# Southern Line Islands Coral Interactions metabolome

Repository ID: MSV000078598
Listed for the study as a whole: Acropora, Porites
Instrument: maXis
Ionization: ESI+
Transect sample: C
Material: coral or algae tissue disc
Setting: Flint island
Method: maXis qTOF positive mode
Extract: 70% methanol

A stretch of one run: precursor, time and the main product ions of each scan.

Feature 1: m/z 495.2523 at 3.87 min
<pre>
493.204 [0.53]
492.245 [0.54]
438.837 [0.64]
433.691 [0.70]
410.815 [0.53]
408.865 [0.85]
407.196 [0.46]
391.388 [0.47]
390.165 [0.46]
386.865 [0.76]
378.859 [0.78]
359.243 [0.53]
353.187 [0.64]
346.875 [1.00]
340.103 [0.53]
332.116 [0.54]
315.033 [0.71]
255.113 [0.49]
159.094 [0.51]
146.065 [0.58]
139.039 [0.70]
120.081 [0.73]
</pre>

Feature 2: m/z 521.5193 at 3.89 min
<pre>
488.212 [0.46]
482.211 [0.54]
463.181 [0.59]
459.116 [0.59]
452.094 [0.71]
439.842 [0.38]
439.767 [0.71]
408.104 [0.55]
402.830 [0.84]
400.190 [0.59]
385.203 [0.68]
379.021 [0.73]
358.997 [0.73]
347.843 [0.54]
312.955 [0.46]
312.192 [0.75]
309.122 [0.55]
277.161 [1.00]
205.108 [0.62]
177.115 [0.70]
149.092 [0.75]
120.085 [0.50]
</pre>

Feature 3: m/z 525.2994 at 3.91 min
<pre>
502.596 [0.58]
493.853 [0.69]
487.821 [0.85]
482.866 [0.55]
426.372 [0.91]
422.395 [0.75]
417.074 [0.56]
412.842 [0.73]
396.852 [0.53]
392.408 [0.91]
389.834 [0.56]
363.923 [1.00]
358.148 [0.56]
332.152 [0.65]
295.075 [0.73]
282.176 [0.93]
252.130 [0.55]
241.107 [0.53]
214.156 [0.55]
135.050 [0.82]
121.040 [0.53]
120.085 [0.55]
</pre>

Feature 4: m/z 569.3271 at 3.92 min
<pre>
567.250 [0.46]
561.133 [0.37]
473.868 [0.54]
464.106 [0.66]
463.335 [0.69]
460.798 [0.52]
455.668 [0.54]
439.779 [0.37]
430.922 [0.37]
424.853 [0.70]
423.906 [0.39]
415.117 [0.78]
408.956 [0.43]
364.945 [0.58]
332.126 [0.48]
310.145 [0.61]
307.913 [0.34]
278.859 [0.57]
256.147 [0.43]
169.131 [0.70]
153.067 [0.70]
102.063 [1.00]
</pre>

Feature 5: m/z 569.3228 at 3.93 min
<pre>
569.318 [1.00]
567.313 [0.06]
532.743 [0.14]
523.290 [0.08]
519.590 [0.15]
511.317 [0.20]
496.076 [0.19]
485.766 [0.12]
484.797 [0.15]
482.801 [0.17]
464.879 [0.16]
417.966 [0.24]
396.861 [0.11]
378.944 [0.18]
348.865 [0.18]
338.263 [0.11]
327.050 [0.20]
296.969 [0.14]
287.713 [0.11]
228.158 [0.16]
130.082 [0.14]
102.091 [0.20]
</pre>

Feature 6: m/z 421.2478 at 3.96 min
<pre>
400.888 [0.71]
391.188 [0.62]
361.899 [1.00]
360.810 [0.71]
360.371 [0.87]
341.879 [0.92]
339.883 [0.98]
333.140 [0.92]
314.977 [0.87]
313.199 [0.67]
305.199 [0.77]
299.851 [0.69]
283.891 [0.81]
273.963 [0.79]
269.005 [0.60]
264.998 [0.67]
250.062 [0.81]
242.110 [0.88]
239.084 [0.96]
209.120 [0.62]
205.134 [0.92]
205.012 [0.63]
</pre>

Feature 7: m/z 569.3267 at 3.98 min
<pre>
567.356 [0.63]
567.291 [0.65]
539.240 [0.74]
529.203 [0.70]
509.092 [0.70]
497.226 [0.63]
495.798 [0.72]
462.839 [0.72]
436.863 [0.63]
434.927 [0.78]
430.828 [0.70]
426.271 [0.63]
412.842 [0.83]
403.946 [0.83]
398.802 [0.54]
345.058 [0.98]
333.053 [0.67]
325.936 [0.57]
244.164 [0.61]
213.165 [0.78]
205.123 [1.00]
184.023 [0.85]
</pre>

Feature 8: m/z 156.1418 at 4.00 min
<pre>
143.086 [0.46]
142.986 [0.54]
141.053 [0.49]
136.919 [0.28]
135.947 [0.32]
134.942 [0.18]
133.980 [1.00]
124.969 [0.48]
118.122 [0.13]
117.938 [0.44]
116.930 [0.94]
106.991 [0.51]
106.963 [0.47]
</pre>

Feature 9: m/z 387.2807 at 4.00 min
<pre>
364.904 [0.09]
346.898 [0.09]
343.201 [0.09]
333.816 [0.09]
328.892 [0.10]
293.850 [0.10]
275.870 [0.12]
267.915 [0.12]
240.150 [0.10]
208.903 [0.10]
206.136 [0.22]
205.132 [1.00]
187.111 [0.09]
185.116 [0.11]
181.121 [0.10]
179.123 [0.11]
178.120 [0.36]
172.139 [0.11]
150.099 [0.15]
149.024 [0.11]
130.100 [0.11]
107.086 [0.11]
</pre>

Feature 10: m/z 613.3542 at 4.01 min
<pre>
607.332 [0.66]
584.483 [0.66]
576.179 [0.86]
575.778 [0.71]
538.395 [0.55]
534.283 [1.00]
522.298 [0.73]
516.538 [0.52]
494.080 [0.91]
491.508 [0.73]
471.222 [0.63]
469.293 [0.68]
452.027 [0.59]
431.034 [0.73]
399.267 [0.73]
385.087 [0.52]
239.066 [0.52]
235.106 [0.71]
217.123 [0.66]
193.104 [0.89]
187.059 [0.84]
186.108 [0.70]
</pre>

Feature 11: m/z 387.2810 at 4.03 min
<pre>
382.209 [0.06]
310.903 [0.06]
256.925 [0.05]
249.124 [0.07]
247.005 [0.06]
243.114 [0.06]
231.943 [0.07]
223.141 [0.07]
215.104 [0.07]
212.987 [0.10]
208.130 [0.06]
206.130 [0.13]
205.133 [1.00]
203.027 [0.06]
185.099 [0.07]
179.127 [0.09]
178.117 [0.22]
169.087 [0.06]
159.069 [0.06]
158.019 [0.06]
150.088 [0.06]
133.091 [0.11]
</pre>

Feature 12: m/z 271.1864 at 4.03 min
<pre>
253.025 [0.24]
244.936 [0.54]
240.085 [0.23]
228.940 [0.29]
227.170 [0.22]
226.159 [0.46]
216.944 [0.22]
212.145 [0.24]
212.102 [0.32]
198.128 [0.64]
196.117 [0.28]
190.060 [0.24]
186.124 [0.24]
185.121 [1.00]
184.111 [0.21]
182.092 [0.24]
181.033 [0.26]
178.993 [0.26]
173.996 [0.32]
171.109 [0.29]
168.084 [0.27]
140.918 [0.29]
</pre>

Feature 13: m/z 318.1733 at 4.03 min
<pre>
299.265 [0.16]
274.879 [0.13]
272.091 [0.12]
268.897 [0.13]
264.946 [0.15]
258.167 [0.23]
257.017 [0.14]
252.911 [0.12]
248.989 [0.19]
247.133 [0.15]
246.071 [0.14]
243.092 [0.13]
223.141 [0.18]
219.956 [0.18]
206.130 [0.15]
205.128 [1.00]
185.115 [0.19]
178.119 [0.34]
160.145 [0.13]
147.123 [0.15]
141.050 [0.16]
121.040 [0.12]
</pre>

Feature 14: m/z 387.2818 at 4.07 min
<pre>
385.282 [0.03]
354.891 [0.03]
337.886 [0.02]
327.241 [0.03]
310.833 [0.04]
290.892 [0.02]
260.944 [0.04]
254.119 [0.03]
246.162 [0.03]
236.150 [0.03]
223.140 [0.05]
221.885 [0.03]
208.975 [0.03]
206.989 [0.03]
206.135 [0.15]
205.131 [1.00]
196.129 [0.03]
178.120 [0.25]
157.130 [0.03]
147.099 [0.03]
98.972 [0.02]
87.872 [0.03]
</pre>

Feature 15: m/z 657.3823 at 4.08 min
<pre>
655.331 [0.70]
641.364 [0.70]
588.213 [0.59]
559.754 [0.50]
541.771 [1.00]
483.760 [0.55]
482.771 [0.75]
481.312 [0.84]
467.230 [0.57]
414.263 [1.00]
413.251 [0.52]
397.123 [0.82]
382.817 [0.95]
345.210 [0.73]
343.194 [0.86]
316.143 [0.80]
299.224 [0.77]
293.059 [0.91]
228.164 [0.89]
156.074 [0.82]
139.074 [0.77]
132.072 [0.75]
</pre>

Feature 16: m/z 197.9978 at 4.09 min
<pre>
192.980 [0.19]
176.975 [0.21]
174.972 [1.00]
169.082 [0.32]
165.097 [0.18]
158.969 [0.19]
157.964 [0.21]
157.112 [0.31]
156.966 [0.28]
156.940 [0.25]
148.978 [0.27]
140.965 [0.25]
139.958 [0.23]
138.954 [0.88]
133.101 [0.23]
133.082 [0.18]
125.074 [0.20]
121.949 [0.16]
120.955 [0.48]
106.989 [0.22]
102.954 [0.19]
89.117 [0.27]
</pre>

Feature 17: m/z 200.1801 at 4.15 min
<pre>
188.128 [0.39]
176.983 [0.50]
176.060 [0.32]
174.990 [0.52]
174.970 [0.47]
167.080 [0.25]
158.969 [0.70]
157.977 [0.36]
157.889 [0.48]
156.964 [0.82]
151.021 [0.23]
140.984 [0.45]
140.962 [0.38]
140.944 [0.40]
138.954 [0.53]
138.125 [0.46]
134.946 [0.51]
120.954 [1.00]
116.974 [0.42]
106.989 [0.45]
101.950 [0.35]
96.939 [0.36]
</pre>

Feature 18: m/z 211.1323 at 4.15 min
<pre>
203.064 [0.59]
194.959 [0.62]
194.081 [0.66]
186.967 [0.56]
185.126 [0.66]
184.972 [0.89]
157.055 [0.71]
156.973 [0.52]
153.057 [0.62]
150.054 [0.52]
148.949 [0.71]
142.988 [0.82]
141.967 [0.66]
134.978 [0.64]
133.977 [0.67]
129.029 [0.57]
129.006 [0.74]
127.968 [1.00]
122.098 [0.89]
111.017 [0.71]
107.080 [0.49]
97.957 [0.92]
</pre>

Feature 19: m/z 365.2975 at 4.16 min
<pre>
321.071 [0.04]
300.868 [0.06]
276.141 [0.05]
248.101 [0.05]
244.870 [0.06]
240.193 [0.04]
231.165 [0.06]
213.924 [0.04]
205.135 [0.06]
185.118 [0.17]
185.075 [0.05]
184.152 [0.12]
183.182 [0.13]
183.149 [1.00]
182.184 [0.04]
166.838 [0.05]
158.182 [0.04]
157.141 [0.12]
156.138 [0.82]
101.078 [0.05]
100.075 [0.15]
96.132 [0.04]
</pre>

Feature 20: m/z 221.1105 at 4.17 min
<pre>
213.104 [0.45]
212.096 [0.85]
207.095 [0.32]
194.082 [0.81]
185.045 [0.30]
175.061 [0.51]
170.958 [0.29]
169.056 [0.37]
158.058 [0.33]
157.056 [0.89]
154.937 [0.36]
148.180 [0.44]
143.045 [0.35]
140.038 [0.26]
139.048 [0.54]
136.921 [0.41]
135.013 [0.49]
123.012 [0.45]
119.067 [0.38]
116.929 [1.00]
113.965 [0.41]
88.873 [0.46]
</pre>

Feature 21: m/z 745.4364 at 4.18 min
<pre>
680.872 [0.71]
667.719 [0.50]
661.951 [0.71]
652.715 [0.46]
648.907 [0.62]
631.128 [0.71]
626.800 [0.54]
623.735 [0.88]
598.890 [0.79]
565.953 [0.50]
556.429 [0.60]
548.980 [0.71]
544.912 [1.00]
522.439 [0.44]
512.051 [0.58]
471.719 [0.58]
466.804 [0.65]
450.817 [0.58]
417.140 [0.48]
205.134 [0.87]
178.126 [0.63]
135.050 [0.58]
</pre>

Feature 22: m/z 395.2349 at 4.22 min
<pre>
379.897 [0.43]
365.859 [0.40]
365.189 [0.45]
356.081 [0.57]
352.410 [0.64]
351.685 [0.54]
343.378 [0.53]
342.096 [0.46]
335.188 [0.46]
329.853 [0.62]
281.108 [0.44]
265.137 [0.70]
235.085 [0.43]
213.124 [0.41]
202.115 [0.46]
179.118 [0.43]
177.113 [0.52]
174.098 [0.43]
171.065 [0.50]
150.027 [0.40]
144.078 [0.60]
133.092 [1.00]
</pre>

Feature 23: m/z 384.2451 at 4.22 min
<pre>
382.194 [0.14]
365.832 [0.12]
356.858 [0.12]
353.217 [0.09]
347.239 [0.09]
336.918 [0.11]
331.221 [0.12]
330.783 [0.11]
328.387 [0.12]
299.902 [0.15]
293.331 [0.11]
282.886 [0.11]
278.980 [0.12]
278.003 [0.14]
273.089 [0.12]
255.132 [0.13]
208.069 [0.15]
205.856 [0.10]
205.132 [1.00]
178.123 [0.12]
159.117 [0.12]
102.066 [0.12]
</pre>

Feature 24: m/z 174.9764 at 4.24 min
<pre>
174.973 [0.73]
157.962 [0.50]
156.964 [0.70]
145.078 [0.26]
144.061 [0.10]
139.956 [0.39]
138.951 [1.00]
134.941 [0.45]
133.979 [0.43]
124.980 [0.58]
120.955 [0.99]
117.049 [0.32]
115.973 [0.28]
106.083 [0.30]
100.958 [0.41]
87.937 [0.48]
</pre>

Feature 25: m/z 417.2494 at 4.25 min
<pre>
392.172 [0.82]
388.861 [0.68]
388.821 [0.51]
376.252 [0.54]
371.243 [0.61]
351.379 [0.68]
346.409 [0.53]
343.920 [0.50]
331.181 [0.50]
330.888 [0.59]
326.827 [0.57]
305.241 [0.51]
278.857 [0.49]
265.925 [0.78]
264.849 [0.53]
244.951 [0.62]
221.148 [0.49]
166.093 [1.00]
144.074 [0.65]
133.084 [0.57]
127.085 [0.61]
122.065 [0.62]
</pre>

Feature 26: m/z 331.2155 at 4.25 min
<pre>
329.257 [0.72]
324.920 [0.68]
314.211 [0.64]
306.856 [0.72]
296.880 [0.81]
294.935 [1.00]
289.147 [0.77]
276.906 [0.74]
272.082 [0.51]
268.861 [0.55]
266.968 [0.60]
254.265 [0.57]
252.905 [0.81]
246.971 [0.49]
246.905 [0.79]
243.133 [0.83]
226.088 [0.98]
214.897 [0.72]
211.069 [0.79]
203.059 [0.60]
182.907 [0.81]
134.937 [0.60]
</pre>

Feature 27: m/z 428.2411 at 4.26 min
<pre>
425.229 [0.68]
418.727 [0.78]
408.676 [1.00]
407.212 [0.66]
404.878 [0.65]
394.877 [0.66]
377.852 [0.69]
361.850 [0.78]
351.853 [0.71]
348.107 [0.63]
328.881 [0.72]
301.974 [0.68]
277.098 [0.75]
233.902 [0.68]
221.154 [0.89]
212.990 [0.66]
199.186 [0.83]
189.082 [0.66]
178.113 [0.72]
144.075 [0.82]
117.058 [0.63]
102.067 [0.72]
</pre>

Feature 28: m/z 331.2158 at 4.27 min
<pre>
297.858 [0.52]
290.882 [0.72]
279.898 [0.62]
276.900 [0.70]
261.115 [0.52]
258.958 [0.73]
230.932 [0.65]
227.014 [0.72]
224.896 [0.80]
223.037 [0.93]
222.897 [0.68]
220.852 [0.50]
205.063 [0.87]
198.123 [0.72]
197.088 [0.78]
171.115 [0.75]
151.976 [0.95]
151.033 [1.00]
144.085 [0.63]
135.057 [0.52]
101.010 [0.77]
96.052 [0.77]
</pre>

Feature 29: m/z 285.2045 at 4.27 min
<pre>
269.178 [0.27]
268.832 [0.30]
261.906 [0.40]
241.138 [0.28]
240.232 [0.30]
240.174 [0.59]
234.954 [0.26]
227.122 [0.54]
226.163 [0.28]
212.142 [1.00]
212.100 [0.28]
202.022 [0.26]
198.126 [0.52]
196.112 [0.38]
186.122 [0.45]
185.118 [0.83]
184.111 [0.71]
183.104 [0.26]
176.906 [0.26]
164.931 [0.31]
144.097 [0.25]
116.069 [0.26]
</pre>

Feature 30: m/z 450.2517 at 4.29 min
<pre>
447.729 [0.81]
445.202 [1.00]
442.904 [0.92]
414.863 [0.78]
398.357 [0.92]
396.861 [0.92]
391.814 [0.71]
388.896 [0.83]
385.153 [0.93]
378.290 [0.71]
375.874 [0.75]
375.404 [0.73]
368.850 [0.73]
359.250 [0.70]
342.843 [0.78]
314.924 [0.92]
306.947 [0.76]
299.124 [0.76]
233.087 [0.71]
221.168 [0.70]
205.137 [0.68]
144.075 [0.86]
</pre>

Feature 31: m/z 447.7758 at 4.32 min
<pre>
444.325 [0.83]
441.711 [0.79]
430.898 [0.59]
427.237 [0.66]
415.422 [0.90]
412.289 [0.64]
406.831 [0.74]
396.865 [0.86]
394.181 [0.74]
351.943 [0.59]
350.928 [1.00]
350.891 [0.71]
344.337 [0.91]
337.251 [0.76]
324.066 [0.78]
279.146 [0.78]
225.143 [0.60]
188.065 [0.55]
177.109 [0.83]
164.104 [0.93]
129.054 [0.64]
113.025 [0.67]
</pre>

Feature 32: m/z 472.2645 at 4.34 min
<pre>
472.257 [1.00]
469.258 [0.10]
468.142 [0.10]
463.228 [0.11]
442.846 [0.12]
419.831 [0.10]
414.717 [0.11]
404.294 [0.15]
390.849 [0.12]
388.849 [0.10]
385.989 [0.09]
381.972 [0.10]
368.880 [0.10]
358.703 [0.11]
354.052 [0.12]
346.162 [0.10]
299.906 [0.11]
206.136 [0.11]
188.102 [0.13]
166.088 [0.11]
144.078 [0.09]
122.065 [0.09]
</pre>

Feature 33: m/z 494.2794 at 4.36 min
<pre>
474.875 [0.69]
441.426 [0.71]
437.135 [0.88]
432.838 [0.64]
413.907 [0.93]
409.863 [0.76]
363.677 [0.73]
354.707 [0.88]
346.175 [0.90]
333.867 [1.00]
319.006 [0.68]
276.098 [0.66]
261.890 [0.63]
239.130 [0.69]
221.124 [0.64]
188.106 [0.76]
166.088 [0.95]
144.071 [0.78]
139.161 [0.69]
124.079 [0.66]
122.063 [0.71]
117.090 [0.78]
</pre>

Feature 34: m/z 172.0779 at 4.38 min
<pre>
157.090 [0.54]
156.960 [0.47]
154.910 [0.40]
138.950 [0.38]
138.870 [0.53]
134.942 [1.00]
127.953 [0.38]
124.971 [0.59]
120.955 [0.48]
120.939 [0.52]
116.969 [0.49]
116.931 [0.94]
115.966 [0.49]
106.960 [0.52]
</pre>

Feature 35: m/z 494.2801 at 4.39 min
<pre>
492.289 [0.44]
476.781 [0.49]
446.786 [0.48]
441.853 [0.51]
423.358 [0.63]
400.270 [1.00]
384.821 [0.53]
358.861 [0.60]
347.168 [0.57]
324.812 [0.45]
320.094 [0.43]
311.152 [0.43]
267.111 [0.60]
262.174 [0.41]
177.115 [0.59]
174.045 [0.53]
173.135 [0.45]
172.069 [0.40]
165.133 [0.40]
155.105 [0.55]
133.086 [0.60]
102.067 [0.72]
</pre>

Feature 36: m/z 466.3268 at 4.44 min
<pre>
413.297 [0.30]
412.282 [0.44]
390.861 [0.24]
371.097 [0.25]
338.260 [0.31]
337.253 [1.00]
319.242 [0.71]
318.207 [0.25]
315.351 [0.29]
264.160 [0.25]
228.176 [0.25]
227.177 [0.42]
227.141 [0.44]
215.180 [0.24]
213.162 [0.43]
212.126 [0.39]
211.154 [0.24]
210.113 [0.25]
209.135 [0.56]
199.147 [0.44]
171.119 [0.26]
158.109 [0.24]
</pre>

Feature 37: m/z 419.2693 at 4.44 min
<pre>
395.229 [0.91]
380.981 [0.83]
359.824 [0.83]
352.892 [1.00]
344.984 [0.53]
344.836 [0.77]
333.885 [0.32]
333.398 [0.87]
331.156 [0.64]
326.903 [0.74]
319.892 [0.53]
277.092 [0.57]
276.138 [0.83]
241.061 [0.85]
195.095 [0.32]
194.015 [0.79]
189.874 [0.85]
177.081 [0.81]
152.106 [0.77]
138.057 [0.96]
</pre>

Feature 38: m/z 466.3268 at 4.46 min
<pre>
412.282 [0.60]
397.888 [0.25]
338.250 [0.29]
337.252 [1.00]
320.251 [0.37]
319.239 [0.53]
289.898 [0.23]
241.153 [0.44]
237.158 [0.39]
227.185 [0.24]
227.139 [0.46]
215.186 [0.29]
213.161 [0.30]
213.127 [0.33]
209.131 [0.41]
199.150 [0.32]
177.122 [0.29]
173.134 [0.34]
163.121 [0.26]
158.079 [0.66]
136.086 [0.24]
119.084 [0.37]
</pre>

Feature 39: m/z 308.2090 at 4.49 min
<pre>
290.898 [0.36]
277.137 [0.22]
269.922 [0.30]
252.190 [0.24]
243.915 [0.28]
236.149 [0.30]
234.950 [0.30]
215.034 [0.30]
211.133 [0.46]
210.125 [1.00]
209.127 [0.22]
204.889 [0.21]
197.121 [0.21]
197.068 [0.26]
174.981 [0.22]
165.965 [0.22]
161.976 [0.26]
157.082 [0.25]
142.950 [0.32]
140.031 [0.28]
128.065 [0.34]
79.077 [0.28]
</pre>

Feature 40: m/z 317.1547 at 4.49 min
<pre>
315.221 [0.41]
315.206 [0.30]
315.195 [0.35]
267.908 [0.28]
233.899 [0.35]
229.138 [0.28]
225.860 [0.39]
209.879 [0.28]
205.137 [0.29]
198.137 [0.30]
194.086 [0.26]
178.118 [0.31]
177.078 [0.28]
176.076 [0.30]
170.953 [0.29]
166.086 [0.59]
165.038 [0.30]
162.088 [0.33]
148.077 [1.00]
136.072 [0.30]
134.058 [0.31]
120.083 [0.26]
</pre>

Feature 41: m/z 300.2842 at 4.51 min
<pre>
281.071 [0.17]
265.111 [0.16]
264.742 [0.21]
263.733 [0.19]
255.157 [0.16]
244.117 [0.17]
222.142 [0.26]
221.885 [0.16]
209.149 [0.31]
208.175 [0.16]
191.110 [0.19]
180.926 [0.18]
178.123 [0.16]
171.130 [0.17]
168.069 [0.20]
156.146 [0.20]
142.124 [0.17]
140.144 [1.00]
139.081 [0.16]
133.018 [0.16]
109.097 [0.16]
80.911 [0.22]
</pre>

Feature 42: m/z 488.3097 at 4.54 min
<pre>
486.773 [0.70]
486.293 [0.42]
470.291 [0.48]
460.564 [0.40]
445.710 [0.42]
428.853 [0.43]
424.350 [0.57]
413.260 [1.00]
359.212 [0.40]
355.964 [0.45]
346.831 [0.66]
340.823 [0.48]
323.919 [0.64]
295.202 [0.44]
283.110 [0.52]
279.875 [0.43]
276.045 [0.64]
266.149 [0.40]
242.038 [0.43]
179.115 [0.40]
160.085 [0.52]
130.051 [0.70]
</pre>

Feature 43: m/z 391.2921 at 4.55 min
<pre>
389.252 [1.00]
388.849 [0.27]
373.209 [0.29]
329.889 [0.34]
321.892 [0.29]
306.877 [0.38]
300.896 [0.29]
285.033 [0.30]
273.202 [0.26]
268.005 [0.43]
261.150 [0.31]
249.973 [0.31]
233.182 [0.29]
221.882 [0.28]
214.920 [0.28]
205.868 [0.28]
188.106 [0.26]
164.918 [0.27]
155.011 [0.36]
149.024 [0.80]
147.101 [0.32]
127.948 [0.31]
</pre>

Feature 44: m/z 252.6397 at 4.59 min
<pre>
251.085 [0.40]
240.119 [0.46]
236.206 [0.30]
234.949 [0.37]
232.926 [0.39]
230.935 [0.31]
226.154 [0.42]
224.019 [0.32]
216.938 [0.77]
210.962 [0.42]
207.117 [0.42]
200.936 [0.51]
198.932 [1.00]
187.013 [0.36]
184.780 [0.47]
181.054 [0.40]
177.897 [0.31]
165.079 [0.45]
148.958 [0.36]
147.118 [0.39]
101.060 [0.49]
99.049 [0.44]
</pre>

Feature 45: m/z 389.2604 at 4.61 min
<pre>
387.234 [1.00]
346.905 [0.31]
331.891 [0.46]
329.217 [0.41]
312.034 [0.32]
290.899 [0.30]
285.981 [0.34]
278.037 [0.34]
265.144 [0.43]
261.871 [0.34]
256.848 [0.42]
220.216 [0.33]
205.138 [0.45]
193.093 [0.39]
178.115 [0.32]
177.094 [0.40]
150.090 [0.40]
149.027 [0.45]
148.124 [0.48]
141.050 [0.30]
126.098 [0.44]
121.027 [0.35]
</pre>

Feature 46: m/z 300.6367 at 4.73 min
<pre>
281.067 [0.68]
269.923 [1.00]
244.129 [0.71]
242.131 [0.63]
237.090 [0.60]
235.127 [0.92]
231.140 [0.60]
230.928 [0.73]
230.118 [0.60]
226.974 [0.76]
226.114 [0.74]
221.052 [0.79]
215.746 [0.68]
206.070 [0.71]
184.017 [0.85]
175.930 [0.69]
174.095 [0.79]
173.958 [0.61]
135.050 [0.63]
116.060 [0.77]
111.081 [0.68]
108.078 [0.66]
</pre>

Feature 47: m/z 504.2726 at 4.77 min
<pre>
504.267 [1.00]
501.303 [0.37]
472.405 [0.37]
468.739 [0.45]
437.986 [0.45]
435.225 [0.26]
427.088 [0.29]
415.048 [0.40]
394.342 [0.36]
362.845 [0.25]
346.100 [0.35]
342.021 [0.35]
339.420 [0.28]
325.852 [0.39]
304.857 [0.26]
273.139 [0.34]
267.169 [0.25]
239.056 [0.32]
214.098 [0.37]
159.088 [0.33]
140.080 [0.40]
132.080 [0.28]
</pre>

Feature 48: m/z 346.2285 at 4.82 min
<pre>
335.049 [0.08]
312.889 [0.09]
287.207 [0.09]
286.199 [0.39]
262.915 [0.09]
260.924 [0.08]
231.143 [0.18]
230.138 [1.00]
219.172 [0.09]
213.897 [0.10]
205.131 [0.09]
190.955 [0.10]
176.086 [0.10]
175.084 [0.09]
174.075 [0.24]
172.137 [0.17]
160.856 [0.09]
159.999 [0.09]
158.117 [0.20]
116.070 [0.26]
111.051 [0.08]
97.067 [0.14]
</pre>

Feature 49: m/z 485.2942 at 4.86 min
<pre>
483.300 [0.31]
478.094 [0.51]
471.282 [0.33]
467.285 [0.34]
464.364 [0.37]
452.522 [0.36]
448.319 [0.28]
431.307 [0.33]
430.292 [1.00]
424.210 [0.38]
413.284 [0.45]
412.277 [0.77]
409.670 [0.38]
407.132 [0.32]
400.875 [0.28]
395.830 [0.28]
343.824 [0.35]
319.237 [0.37]
302.174 [0.30]
252.095 [0.30]
231.183 [0.33]
109.060 [0.34]
</pre>

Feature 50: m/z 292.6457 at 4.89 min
<pre>
290.244 [0.70]
260.915 [0.91]
250.099 [0.82]
249.225 [1.00]
244.128 [0.96]
235.146 [0.68]
234.289 [0.68]
227.136 [0.68]
223.153 [0.91]
219.069 [0.77]
205.810 [0.67]
202.095 [0.82]
201.055 [0.58]
199.107 [0.60]
189.038 [0.67]
186.901 [0.58]
170.971 [0.58]
160.133 [0.61]
147.077 [0.82]
139.072 [0.77]
137.135 [0.65]
134.944 [0.67]
</pre>

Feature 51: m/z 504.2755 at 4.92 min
<pre>
486.302 [0.66]
464.815 [0.66]
445.256 [0.66]
442.774 [0.57]
430.076 [0.64]
428.274 [0.58]
426.883 [0.58]
405.203 [0.78]
391.282 [0.54]
388.829 [0.54]
382.883 [0.70]
381.023 [0.75]
352.993 [0.70]
343.149 [0.51]
311.978 [0.51]
301.904 [1.00]
242.131 [0.57]
214.084 [0.64]
144.080 [0.82]
136.923 [0.82]
119.086 [0.60]
67.097 [0.60]
</pre>

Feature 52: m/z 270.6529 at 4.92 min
<pre>
260.915 [1.00]
253.105 [0.98]
244.133 [0.82]
243.173 [0.70]
236.935 [0.79]
231.219 [0.66]
231.140 [0.86]
226.115 [0.66]
219.101 [0.70]
215.128 [0.89]
210.127 [0.77]
200.044 [0.79]
197.111 [0.68]
189.033 [0.71]
187.155 [0.68]
173.935 [0.68]
169.028 [0.91]
166.168 [0.71]
149.150 [0.93]
147.118 [0.73]
140.144 [0.91]
131.085 [0.89]
</pre>

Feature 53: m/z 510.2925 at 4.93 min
<pre>
507.248 [0.76]
490.824 [0.83]
474.287 [0.83]
466.176 [0.74]
456.111 [0.89]
448.125 [0.76]
427.315 [0.91]
420.729 [0.87]
393.893 [0.76]
381.801 [0.85]
379.870 [0.80]
365.863 [0.89]
353.131 [0.80]
307.156 [0.78]
297.182 [0.87]
289.143 [1.00]
250.178 [0.74]
194.001 [0.74]
193.092 [0.85]
147.118 [0.87]
103.051 [0.80]
101.058 [0.74]
</pre>

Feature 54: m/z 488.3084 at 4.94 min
<pre>
486.306 [0.26]
485.284 [0.25]
474.788 [0.27]
470.289 [1.00]
452.255 [0.25]
431.298 [0.29]
430.901 [0.25]
428.846 [0.30]
414.275 [0.29]
413.267 [0.71]
412.284 [0.27]
411.686 [0.31]
374.829 [0.31]
332.860 [0.30]
314.789 [0.28]
309.315 [0.26]
236.797 [0.34]
227.133 [0.26]
214.072 [0.30]
194.906 [0.25]
159.114 [0.26]
140.057 [0.26]
</pre>

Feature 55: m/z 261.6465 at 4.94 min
<pre>
255.141 [0.61]
237.931 [0.64]
236.943 [0.69]
228.118 [0.61]
224.147 [0.77]
218.933 [0.54]
217.939 [0.60]
216.949 [0.60]
211.152 [0.50]
205.131 [1.00]
202.959 [0.51]
200.926 [0.63]
185.137 [0.57]
184.823 [0.50]
184.171 [0.57]
158.931 [0.51]
144.953 [0.57]
144.051 [0.60]
138.125 [0.57]
133.980 [0.71]
121.088 [0.64]
117.977 [0.67]
</pre>

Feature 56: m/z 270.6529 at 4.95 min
<pre>
262.954 [0.52]
255.138 [0.56]
249.096 [0.52]
246.199 [0.75]
245.958 [0.56]
244.251 [0.53]
244.137 [0.67]
235.130 [0.88]
233.933 [0.56]
232.911 [0.58]
211.105 [0.55]
204.123 [0.61]
197.085 [0.66]
190.085 [0.55]
181.094 [0.71]
174.934 [0.51]
145.102 [0.52]
133.114 [0.56]
105.071 [1.00]
104.055 [0.52]
</pre>

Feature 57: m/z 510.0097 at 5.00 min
<pre>
508.254 [0.63]
483.252 [0.66]
483.050 [0.69]
460.704 [0.68]
449.208 [0.61]
448.829 [0.66]
445.134 [0.68]
415.231 [0.83]
401.230 [0.80]
389.167 [0.61]
378.828 [0.63]
376.210 [0.68]
372.113 [0.76]
349.847 [0.69]
341.216 [0.69]
319.119 [0.71]
314.856 [1.00]
295.185 [0.93]
294.180 [0.93]
262.128 [0.78]
209.119 [0.76]
154.051 [0.63]
</pre>

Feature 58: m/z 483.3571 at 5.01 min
<pre>
427.035 [0.26]
413.296 [0.49]
412.284 [0.54]
363.169 [0.28]
354.224 [0.31]
338.251 [0.52]
337.254 [1.00]
330.385 [0.41]
319.250 [0.32]
309.254 [0.24]
306.197 [0.32]
289.184 [0.24]
277.194 [0.26]
251.145 [0.24]
250.143 [0.30]
228.146 [0.24]
215.180 [0.28]
198.145 [0.36]
161.134 [0.30]
158.084 [0.32]
107.098 [0.25]
71.920 [0.28]
</pre>

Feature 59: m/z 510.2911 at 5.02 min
<pre>
504.168 [0.67]
472.371 [0.67]
432.146 [0.69]
416.047 [0.59]
415.349 [0.59]
393.087 [0.67]
383.678 [0.83]
378.878 [0.58]
376.337 [0.83]
371.036 [0.64]
368.819 [0.61]
348.784 [1.00]
346.027 [0.70]
307.034 [0.61]
305.178 [0.75]
261.105 [0.56]
235.888 [0.64]
200.111 [0.67]
196.114 [0.70]
186.100 [0.62]
142.088 [0.67]
44.931 [0.72]
</pre>

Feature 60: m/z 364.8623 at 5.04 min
<pre>
363.219 [1.00]
345.916 [0.44]
336.147 [0.37]
336.103 [0.69]
318.160 [0.58]
317.263 [0.35]
313.072 [0.49]
312.382 [0.39]
310.058 [0.47]
307.903 [0.45]
300.078 [0.44]
298.040 [0.38]
291.130 [0.37]
284.861 [0.53]
278.156 [0.46]
263.206 [0.46]
255.119 [0.48]
235.262 [0.37]
193.126 [0.53]
187.027 [0.45]
140.163 [0.61]
129.070 [0.46]
</pre>

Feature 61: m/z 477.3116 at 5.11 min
<pre>
474.272 [0.79]
434.171 [0.75]
433.251 [0.71]
426.188 [0.60]
424.263 [0.67]
415.247 [0.79]
407.871 [0.67]
395.438 [0.75]
371.257 [0.71]
365.318 [0.54]
349.252 [0.71]
345.908 [0.63]
337.250 [0.59]
333.852 [0.54]
318.199 [0.75]
301.068 [1.00]
280.171 [0.60]
266.172 [0.57]
193.090 [0.54]
161.137 [0.68]
149.131 [0.59]
91.064 [0.62]
</pre>

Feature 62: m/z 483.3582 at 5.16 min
<pre>
430.296 [0.31]
416.940 [0.20]
414.287 [0.20]
413.287 [0.46]
412.282 [0.89]
402.346 [0.21]
339.255 [0.20]
337.253 [1.00]
335.239 [0.25]
295.202 [0.20]
270.171 [0.20]
266.168 [0.20]
227.141 [0.44]
215.139 [0.18]
213.167 [0.16]
212.128 [0.20]
211.143 [0.18]
209.131 [0.26]
198.110 [0.23]
183.022 [0.22]
140.141 [0.16]
131.083 [0.17]
</pre>

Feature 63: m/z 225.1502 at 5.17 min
<pre>
187.116 [0.49]
184.969 [0.35]
182.097 [0.35]
174.992 [1.00]
166.946 [0.57]
163.055 [0.35]
158.906 [0.46]
156.935 [0.66]
144.058 [0.52]
138.957 [0.38]
131.071 [0.43]
123.078 [0.41]
115.960 [0.38]
114.957 [0.43]
111.043 [0.53]
109.099 [0.36]
107.088 [0.42]
101.952 [0.42]
98.964 [0.35]
97.990 [0.44]
97.047 [0.43]
95.088 [0.36]
</pre>
